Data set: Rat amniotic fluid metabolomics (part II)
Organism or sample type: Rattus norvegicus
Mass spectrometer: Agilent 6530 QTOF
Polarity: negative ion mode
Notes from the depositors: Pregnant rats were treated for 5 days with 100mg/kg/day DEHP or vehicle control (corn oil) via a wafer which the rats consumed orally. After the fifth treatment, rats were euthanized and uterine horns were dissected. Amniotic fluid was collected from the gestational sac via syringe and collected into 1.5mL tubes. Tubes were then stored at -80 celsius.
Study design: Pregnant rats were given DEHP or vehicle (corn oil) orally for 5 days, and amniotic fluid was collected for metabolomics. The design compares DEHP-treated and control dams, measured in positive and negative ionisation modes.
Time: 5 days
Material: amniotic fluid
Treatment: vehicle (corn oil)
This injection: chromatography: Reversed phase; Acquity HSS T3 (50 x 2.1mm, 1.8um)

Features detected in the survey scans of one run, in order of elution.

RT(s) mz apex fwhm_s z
1743 192.926 8.8e2 41 -
1743 256.236 9.4e2 20 -
1744 102.939 3.9e3 6 -
1744 138.897 9.7e2 4 -
1744 284.879 4.3e3 55 -
1744 159.946 8.9e2 33 -
1745 298.863 9.9e2 8 -
1746 260.901 1.5e3 43 -
1747 287.835 1.2e3 57 -
1747 158.893 1.2e3 19 -
1747 180.974 9.5e2 24 -
1749 201.885 2.4e3 54 -
1749 222.843 1.0e3 3 -
1751 372.901 1.3e3 25 -
1751 207.922 9.9e2 17 -
1752 246.888 9.5e2 6 -
1752 440.889 1.3e3 28 -
1752 137.892 1.0e3 5 -
1753 172.870 9.9e2 33 -
1754 189.916 9.4e2 9 -
1754 190.908 8.9e2 3 -
1755 684.607 4.1e3 9 1
1755 102.939 3.7e3 5 -
1755 694.637 3.4e3 9 1
1755 137.895 8.9e2 4 -
1756 125.874 1.0e3 13 -
1756 550.862 9.0e2 22 -
1757 260.902 1.3e3 24 -
1757 158.894 9.2e2 11 -
1758 352.918 1.0e3 14 -
1758 256.236 9.1e2 14 -
1759 414.889 1.3e3 50 -
1759 102.933 3.7e3 5 -
1760 246.887 9.9e2 30 -
1760 192.927 9.1e2 10 -
1761 102.953 2.9e3 5 -
1762 222.841 1.0e3 19 -
1762 298.863 8.8e2 6 -
1763 269.840 1.0e3 25 -
1764 368.889 1.1e3 41 -
1765 180.974 9.2e2 10 -
1766 102.933 3.6e3 5 -
1766 218.959 1.4e3 38 -
1767 231.872 9.8e2 10 -
1768 158.894 9.8e2 4 -
1771 346.900 1.3e3 20 -
1772 287.838 1.0e3 4 -
1773 227.201 1.0e3 11 -
1774 231.870 1.2e3 25 -
1775 172.871 1.1e3 23 -
1776 378.920 1.2e3 11 -
1776 189.916 1.1e3 11 -
1776 278.905 9.4e2 3 -
1776 148.951 9.0e2 14 -
1776 298.862 8.8e2 6 -
1777 984.000 9.8e2 4 -
1779 102.934 4.0e3 5 -
1779 102.953 2.8e3 5 -
1779 102.938 3.8e3 6 -
1780 249.842 1.1e3 8 -
1780 352.917 9.7e2 22 -
1780 278.909 1.0e3 6 -
1782 159.946 1.1e3 14 -
1782 440.886 9.6e2 6 -
1783 508.874 9.7e2 8 -
1784 227.201 1.3e3 20 -
1785 201.885 2.6e3 16 -
1785 440.890 1.0e3 9 -
1785 138.894 1.3e3 17 -
1786 102.933 3.5e3 6 -
1786 102.953 2.9e3 6 -
1788 189.916 9.7e2 10 -
1789 249.842 1.1e3 5 -
1791 300.899 8.8e2 9 -
1792 259.874 1.1e3 5 -
1793 102.953 2.6e3 4 -
1793 180.973 9.9e2 26 -
1794 190.905 9.3e2 5 -
1795 278.908 9.3e2 8 -
